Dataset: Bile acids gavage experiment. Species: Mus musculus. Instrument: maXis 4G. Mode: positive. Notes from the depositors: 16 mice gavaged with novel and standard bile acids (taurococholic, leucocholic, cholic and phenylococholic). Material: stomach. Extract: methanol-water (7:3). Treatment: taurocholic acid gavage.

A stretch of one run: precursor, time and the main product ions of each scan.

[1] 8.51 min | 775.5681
  98.9903 | 2%
  146.9884 | 2%
  184.0742 | 20%
  185.0795 | 4%
  192.1275 | 1%
  214.1706 | 1%
  349.2118 | 2%
  350.2206 | 2%
  351.1945 | 1%
  359.2522 | 1%
  379.2832 | 9%
  380.2812 | 5%
  385.2738 | 2%
  419.2746 | 100%
  420.2805 | 25%
  421.2174 | 1%
  421.2799 | 5%
  637.5542 | 1%

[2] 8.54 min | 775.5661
  81.0774 | 3%
  86.1005 | 3%
  102.1062 | 2%
  109.1046 | 2%
  119.0537 | 2%
  131.0718 | 2%
  133.0905 | 4%
  146.9868 | 2%
  184.0742 | 52%
  185.0748 | 5%
  186.0858 | 3%
  189.1438 | 2%
  191.1249 | 3%
  194.1362 | 2%
  197.0558 | 2%
  210.0772 | 2%
  305.2371 | 2%
  309.2891 | 2%
  325.2196 | 2%
  345.1412 | 2%
  377.2606 | 3%
  379.2785 | 13%
  380.2574 | 2%
  380.2853 | 3%
  385.2673 | 5%
  386.2723 | 2%
  390.2803 | 2%
  392.2928 | 2%
  417.2080 | 4%
  419.2762 | 100%
  419.3452 | 2%
  420.1902 | 2%
  420.2787 | 20%
  421.2753 | 4%
  637.5595 | 3%
  721.4836 | 2%

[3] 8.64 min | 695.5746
  99.0861 | 5%
  104.1151 | 6%
  151.1523 | 4%
  169.0879 | 4%
  171.0884 | 6%
  178.0502 | 4%
  184.0746 | 6%
  191.1422 | 5%
  201.0080 | 6%
  233.0721 | 5%
  252.8699 | 5%
  337.1289 | 4%
  337.2684 | 7%
  339.2852 | 74%
  340.2868 | 18%
  341.2786 | 5%
  349.1826 | 4%
  351.2468 | 7%
  352.2310 | 6%
  365.0855 | 5%
  378.2998 | 4%
  379.2834 | 100%
  380.2834 | 38%
  381.2858 | 5%
  393.1446 | 5%
  397.2194 | 5%
  415.2431 | 4%
  437.2151 | 4%
  551.4974 | 8%
  611.3279 | 4%

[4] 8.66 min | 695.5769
  87.0494 | 4%
  105.0756 | 5%
  112.1240 | 4%
  116.0842 | 4%
  133.0910 | 7%
  152.0735 | 4%
  178.1182 | 5%
  184.0759 | 9%
  197.0784 | 4%
  211.0870 | 4%
  214.1085 | 4%
  271.1107 | 4%
  302.2086 | 5%
  306.0406 | 5%
  309.2777 | 21%
  325.1576 | 4%
  337.2378 | 4%
  337.2706 | 23%
  339.2850 | 57%
  340.1992 | 4%
  340.2924 | 24%
  379.2833 | 100%
  380.2813 | 13%
  381.2922 | 7%
  424.3051 | 4%
  551.4965 | 9%
  615.4925 | 4%

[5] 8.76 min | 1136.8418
  721.4725 | 5%
  722.4950 | 2%
  780.5469 | 100%
  781.5516 | 47%
  782.5583 | 17%
  783.5552 | 2%
  797.5099 | 1%
  804.5485 | 2%
  805.5500 | 1%
  806.5571 | 5%
  807.5635 | 3%
  856.5790 | 2%
  857.5837 | 2%
  858.5919 | 1%
  1134.7957 | 1%

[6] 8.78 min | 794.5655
  89.0640 | 2%
  109.1046 | 1%
  125.0044 | 2%
  146.9837 | 15%
  158.0961 | 2%
  159.1018 | 2%
  162.9567 | 5%
  184.0754 | 100%
  185.0814 | 4%
  367.1331 | 2%
  377.2452 | 2%
  380.2873 | 2%
  421.1772 | 2%
  502.3242 | 2%
  587.5301 | 2%
  608.4932 | 1%
  611.4999 | 11%
  612.5036 | 4%
  613.5063 | 2%
  651.5331 | 2%
  653.5652 | 3%
  731.5023 | 4%
  732.4234 | 2%
  732.5179 | 5%
  733.5229 | 2%
  735.4964 | 13%
  736.5005 | 8%
  737.4547 | 2%
  737.4919 | 3%
  739.4482 | 2%
  747.5205 | 2%
  790.5662 | 3%
  791.5639 | 2%
  792.5063 | 2%
  792.5839 | 2%
  794.5709 | 10%

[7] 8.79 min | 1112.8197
  721.4730 | 7%
  722.4745 | 3%
  754.5454 | 1%
  780.3868 | 1%
  780.5482 | 100%
  781.5534 | 51%
  782.5546 | 14%
  783.5628 | 2%
  784.5821 | 1%

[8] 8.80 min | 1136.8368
  184.0715 | 2%
  419.1837 | 1%
  437.2015 | 1%
  470.0180 | 1%
  489.3842 | 1%
  597.4844 | 1%
  721.4758 | 7%
  722.4753 | 4%
  723.4785 | 2%
  747.5137 | 1%
  780.5492 | 100%
  781.5557 | 54%
  782.5539 | 8%
  783.5383 | 1%
  783.5813 | 1%
  784.5747 | 2%
  800.6047 | 1%
  804.5509 | 5%
  805.5478 | 2%
  806.5693 | 17%
  807.5642 | 9%
  808.5712 | 2%
  809.5745 | 1%
  835.6027 | 1%
  857.5811 | 2%
  860.6050 | 1%
  1134.7310 | 1%
  1134.8048 | 5%

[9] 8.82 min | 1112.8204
  136.0534 | 2%
  146.9786 | 1%
  217.1195 | 1%
  420.3206 | 1%
  456.2429 | 2%
  538.2875 | 1%
  602.4003 | 3%
  678.0977 | 2%
  721.4711 | 7%
  722.5143 | 3%
  723.4808 | 2%
  754.5290 | 2%
  780.3724 | 2%
  780.5502 | 100%
  781.4515 | 1%
  781.5523 | 48%
  782.5548 | 14%
  783.5865 | 3%
  796.4324 | 2%
  806.5626 | 2%
  807.5569 | 3%

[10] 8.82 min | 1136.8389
  239.1288 | 2%
  311.1440 | 2%
  524.3158 | 2%
  575.5060 | 2%
  598.4939 | 2%
  721.4724 | 13%
  722.4810 | 2%
  758.5692 | 2%
  769.5355 | 2%
  780.4395 | 3%
  780.5503 | 100%
  780.8163 | 2%
  781.4794 | 6%
  781.5543 | 52%
  782.5623 | 11%
  783.5737 | 2%
  784.5762 | 2%
  796.5027 | 2%
  804.5533 | 2%
  806.5592 | 16%
  807.5670 | 6%
  808.5758 | 3%
  856.5814 | 2%
  857.5721 | 2%
  1134.8265 | 5%

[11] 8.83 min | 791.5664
  103.0780 | 2%
  108.0888 | 1%
  123.0535 | 2%
  133.0877 | 3%
  146.9828 | 10%
  159.1391 | 2%
  164.0098 | 1%
  174.1200 | 1%
  177.1199 | 3%
  184.0745 | 100%
  185.0774 | 9%
  203.1654 | 2%
  262.1321 | 2%
  377.2401 | 2%
  378.9355 | 2%
  410.2920 | 2%
  433.2874 | 2%
  434.3008 | 1%
  574.3727 | 2%
  585.5186 | 3%
  589.5271 | 2%
  605.5470 | 8%
  607.4922 | 4%
  608.5311 | 3%
  611.5019 | 4%
  612.5027 | 2%
  649.5276 | 2%
  651.5309 | 3%
  652.5048 | 2%
  722.4760 | 1%
  730.4973 | 2%
  731.4940 | 15%
  732.5013 | 5%
  733.4922 | 2%
  735.5054 | 6%
  736.5027 | 3%

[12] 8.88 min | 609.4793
  104.1100 | 2%
  113.0643 | 1%
  119.0908 | 1%
  137.0571 | 1%
  165.1203 | 1%
  184.0743 | 17%
  185.0830 | 1%
  195.1044 | 1%
  235.1311 | 1%
  251.1249 | 1%
  327.2249 | 100%
  328.2296 | 21%
  329.2269 | 2%
  365.1909 | 1%
  491.3407 | 1%
  589.4706 | 1%
  606.4510 | 2%

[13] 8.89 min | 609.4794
  103.0774 | 3%
  104.1097 | 8%
  105.1136 | 5%
  125.0084 | 5%
  184.0748 | 55%
  185.0777 | 10%
  186.0176 | 3%
  186.0745 | 3%
  207.0603 | 3%
  207.1045 | 3%
  209.1549 | 3%
  214.1481 | 4%
  237.1064 | 4%
  277.1366 | 3%
  293.2069 | 3%
  309.2743 | 7%
  323.0656 | 3%
  327.2221 | 100%
  328.2241 | 17%
  329.2523 | 4%
  353.1751 | 4%
  370.2494 | 3%
  544.3129 | 3%
  551.3395 | 3%
  607.4464 | 8%

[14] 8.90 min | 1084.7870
  87.0499 | 5%
  107.0817 | 4%
  128.0843 | 5%
  175.1427 | 4%
  195.1029 | 5%
  628.4256 | 5%
  721.3210 | 5%
  721.4546 | 9%
  721.4946 | 9%
  722.4683 | 4%
  780.5459 | 100%
  781.5626 | 30%
  782.5575 | 10%
  806.5651 | 4%

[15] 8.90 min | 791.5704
  86.0981 | 2%
  101.0644 | 2%
  104.1107 | 2%
  121.1033 | 2%
  123.1240 | 2%
  133.0875 | 3%
  146.9838 | 25%
  147.1010 | 2%
  164.0102 | 2%
  177.1122 | 2%
  184.0737 | 100%
  185.0807 | 8%
  186.0751 | 4%
  187.0848 | 2%
  191.1338 | 2%
  219.1580 | 2%
  395.2714 | 2%
  421.2894 | 17%
  511.2610 | 2%
  586.5134 | 3%
  589.5154 | 4%
  605.4888 | 2%
  605.5477 | 4%
  607.4998 | 4%
  611.4952 | 14%
  612.5128 | 4%
  649.5188 | 5%
  651.5354 | 2%
  729.4808 | 4%
  730.4843 | 3%
  731.4893 | 15%
  732.5042 | 7%
  735.4850 | 9%
  736.4789 | 2%
  736.5123 | 3%
  791.5773 | 5%

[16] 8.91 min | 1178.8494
  86.1019 | 2%
  184.0758 | 2%
  232.2039 | 2%
  267.1687 | 2%
  394.2966 | 1%
  597.4737 | 2%
  691.3193 | 2%
  721.4654 | 8%
  722.4764 | 3%
  722.5162 | 2%
  758.5852 | 2%
  768.5577 | 2%
  778.5627 | 2%
  780.3626 | 2%
  780.4225 | 4%
  780.5511 | 100%
  781.5599 | 52%
  782.5643 | 11%
  783.5599 | 4%
  784.5698 | 2%
  804.5490 | 2%
  805.5634 | 2%
  806.5662 | 6%
  807.5831 | 4%
  828.9088 | 2%
  1174.7379 | 1%

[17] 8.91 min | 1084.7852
  103.0794 | 4%
  129.0921 | 6%
  131.0079 | 4%
  146.9877 | 5%
  147.0975 | 6%
  177.1205 | 4%
  231.0953 | 5%
  253.0830 | 4%
  283.1565 | 5%
  327.2256 | 5%
  328.2285 | 5%
  501.1760 | 4%
  721.4702 | 5%
  737.5427 | 5%
  780.4655 | 9%
  780.5481 | 100%
  781.5507 | 45%
  782.5591 | 13%
  794.5822 | 6%
  949.4646 | 5%
  1084.7821 | 9%

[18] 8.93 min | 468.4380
  81.0729 | 6%
  84.0852 | 9%
  102.0964 | 11%
  111.0850 | 6%
  133.1060 | 7%
  137.1326 | 6%
  155.0093 | 8%
  157.0712 | 6%
  162.0487 | 10%
  164.0475 | 6%
  169.0323 | 7%
  183.0386 | 16%
  184.1424 | 6%
  184.1631 | 8%
  195.1005 | 6%
  240.1351 | 6%
  267.1268 | 7%
  291.1193 | 6%
  311.2930 | 47%
  312.2913 | 18%
  328.3215 | 13%
  368.3059 | 11%
  368.3541 | 100%
  369.3497 | 18%
  370.3681 | 11%
  465.3444 | 9%
  466.5288 | 9%
  468.4395 | 24%

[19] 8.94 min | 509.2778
  85.0377 | 6%
  111.0504 | 6%
  123.0852 | 5%
  135.1192 | 5%
  140.0678 | 5%
  170.9780 | 9%
  228.1853 | 5%
  237.1010 | 5%
  256.2643 | 9%
  261.1085 | 5%
  265.1411 | 5%
  279.1931 | 6%
  281.1598 | 5%
  283.2661 | 6%
  328.2872 | 5%
  363.1769 | 6%
  367.2831 | 5%
  368.3463 | 8%
  379.2392 | 5%
  391.2586 | 5%
  446.3511 | 6%
  453.2056 | 14%
  509.2755 | 100%

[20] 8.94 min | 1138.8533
  146.9798 | 1%
  177.1321 | 1%
  198.0929 | 1%
  207.1343 | 1%
  235.1309 | 1%
  351.2159 | 1%
  597.4851 | 1%
  598.4839 | 1%
  721.3850 | 1%
  721.4798 | 7%
  722.4803 | 3%
  780.4236 | 1%
  780.5513 | 100%
  781.5547 | 42%
  782.5562 | 14%
  783.5735 | 3%
  807.5616 | 2%

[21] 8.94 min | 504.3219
  123.0826 | 4%
  263.0456 | 7%
  264.0518 | 7%
  277.2239 | 4%
  313.2688 | 5%
  319.1084 | 63%
  320.1034 | 5%
  375.0875 | 4%
  375.1720 | 100%
  376.1729 | 18%
  377.1776 | 5%
  391.1680 | 3%
  431.2423 | 15%
  432.2332 | 6%
  502.3751 | 4%
  504.3204 | 5%

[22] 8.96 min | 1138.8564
  184.0762 | 2%
  317.1284 | 1%
  473.1791 | 1%
  597.4722 | 2%
  653.4141 | 1%
  721.4800 | 7%
  722.4930 | 3%
  741.5328 | 1%
  766.6138 | 1%
  779.5106 | 1%
  780.4610 | 2%
  780.5541 | 100%
  781.4391 | 2%
  781.5557 | 41%
  782.4814 | 1%
  782.5602 | 17%
  783.5654 | 4%
  784.6302 | 1%
  806.5640 | 2%
  808.5878 | 1%
  831.5643 | 2%

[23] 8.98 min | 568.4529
  81.0726 | 5%
  95.0918 | 3%
  101.0278 | 3%
  102.0962 | 10%
  111.1208 | 3%
  123.0426 | 3%
  123.1189 | 19%
  184.0758 | 3%
  195.1020 | 3%
  206.1089 | 4%
  245.1844 | 3%
  249.0352 | 3%
  282.2870 | 4%
  297.2857 | 3%
  300.3139 | 3%
  309.1635 | 4%
  311.2911 | 36%
  312.2979 | 5%
  312.3379 | 5%
  325.1610 | 4%
  328.3177 | 4%
  330.3464 | 3%
  368.3506 | 100%
  369.3521 | 31%
  370.3605 | 4%
  373.2306 | 3%
  395.3576 | 3%
  409.1388 | 4%
  509.2702 | 15%
  510.2845 | 5%
  531.2480 | 5%
  568.4539 | 11%

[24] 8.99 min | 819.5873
  101.0618 | 7%
  103.0814 | 8%
  139.0788 | 6%
  148.1076 | 4%
  159.1397 | 9%
  161.1186 | 7%
  163.1418 | 4%
  167.9811 | 4%
  177.1128 | 6%
  184.0741 | 100%
  185.0793 | 8%
  191.1301 | 6%
  193.1266 | 4%
  239.1483 | 4%
  353.2460 | 3%
  360.3303 | 4%
  380.2857 | 4%
  403.2527 | 3%
  421.2466 | 4%
  421.2888 | 30%
  422.2914 | 17%
  427.1998 | 4%
  441.2163 | 3%
  470.3268 | 4%
  509.2590 | 4%
  623.5492 | 5%
  676.5421 | 4%
  762.5795 | 3%
  775.5587 | 3%
  817.5891 | 11%

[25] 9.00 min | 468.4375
  85.0707 | 5%
  93.0358 | 4%
  102.0955 | 34%
  103.0987 | 6%
  123.0528 | 3%
  123.1168 | 9%
  125.1328 | 3%
  127.0174 | 4%
  128.1124 | 3%
  169.0292 | 3%
  179.1785 | 3%
  183.0392 | 6%
  184.1694 | 7%
  202.1798 | 2%
  203.1130 | 3%
  212.2317 | 3%
  236.1491 | 3%
  237.1170 | 4%
  310.3060 | 4%
  311.2487 | 5%
  311.2928 | 100%
  312.2937 | 17%
  313.2988 | 5%
  328.3196 | 12%
  368.3506 | 91%
  369.3543 | 28%
  397.1857 | 3%
  468.4368 | 26%

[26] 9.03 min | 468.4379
  84.0891 | 5%
  102.0943 | 40%
  111.1203 | 3%
  123.0469 | 5%
  123.1271 | 5%
  128.1131 | 5%
  183.0424 | 12%
  184.1706 | 4%
  216.0561 | 5%
  237.1140 | 4%
  300.7986 | 5%
  311.2937 | 100%
  312.2965 | 39%
  328.3163 | 22%
  368.3534 | 87%
  369.3567 | 24%
  370.3494 | 8%
  379.2838 | 3%
  394.3596 | 6%
  415.3472 | 3%
  468.4388 | 27%

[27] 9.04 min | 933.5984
  80.9544 | 6%
  93.0776 | 5%
  99.0826 | 5%
  103.0785 | 6%
  131.0810 | 5%
  147.0962 | 5%
  152.0704 | 9%
  177.0611 | 5%
  177.1765 | 8%
  191.1231 | 8%
  202.1286 | 6%
  206.0847 | 5%
  249.1650 | 8%
  265.1061 | 5%
  323.1698 | 5%
  325.1255 | 4%
  387.2361 | 6%
  395.2292 | 4%
  429.1949 | 5%
  431.2209 | 4%
  447.3066 | 31%
  448.3182 | 7%
  453.2310 | 4%
  487.2808 | 4%
  507.1957 | 6%
  509.2769 | 100%
  510.2768 | 37%
  511.2879 | 5%
  605.3864 | 5%
  627.5522 | 5%
  808.5924 | 5%

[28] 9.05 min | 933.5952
  117.0918 | 8%
  133.0888 | 10%
  137.0095 | 6%
  147.0986 | 7%
  187.1360 | 9%
  295.2689 | 7%
  309.1161 | 8%
  370.9426 | 6%
  429.2157 | 7%
  447.3058 | 13%
  448.3134 | 8%
  449.3196 | 6%
  509.2307 | 9%
  509.2797 | 100%
  510.2809 | 44%
  510.4124 | 5%
  511.2706 | 5%
  518.3502 | 7%

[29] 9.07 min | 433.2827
  160.1133 | 6%
  164.1084 | 7%
  173.1090 | 6%
  187.0999 | 20%
  188.1068 | 94%
  189.1073 | 8%
  201.1159 | 10%
  202.1220 | 13%
  203.1200 | 47%
  204.1129 | 5%
  214.1212 | 9%
  216.1363 | 100%
  217.1418 | 27%
  218.1519 | 6%
  228.1339 | 7%
  231.1483 | 40%
  256.1664 | 6%
  317.1619 | 10%
  333.1595 | 12%
  336.1914 | 6%
  348.1795 | 7%
  349.1919 | 11%
  361.1856 | 9%
  362.2236 | 7%
  363.2030 | 6%
  372.1914 | 10%
  375.2014 | 47%
  376.2117 | 21%
  377.2196 | 11%
  389.2214 | 7%
  391.2386 | 5%
  403.2333 | 7%
  416.2553 | 7%
  417.2536 | 8%
  418.2631 | 5%
  433.2834 | 19%

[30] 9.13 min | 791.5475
  89.0667 | 6%
  105.0747 | 2%
  133.0840 | 4%
  146.9843 | 13%
  157.0099 | 2%
  158.9563 | 2%
  164.0072 | 8%
  184.0738 | 100%
  185.0781 | 3%
  186.1065 | 2%
  191.1274 | 3%
  197.0779 | 2%
  201.1371 | 2%
  213.1137 | 2%
  225.1028 | 2%
  227.1220 | 2%
  231.0954 | 2%
  237.1712 | 2%
  241.1428 | 2%
  257.1334 | 2%
  265.1335 | 2%
  391.2235 | 2%
  405.1960 | 2%
  605.5474 | 10%
  606.5462 | 4%
  611.5050 | 4%
  649.4887 | 2%
  649.5231 | 3%
  650.4999 | 2%
  651.4904 | 3%
  651.5509 | 5%
  653.5524 | 5%
  731.5062 | 3%
  736.4846 | 3%
  788.4976 | 3%
  788.6046 | 5%
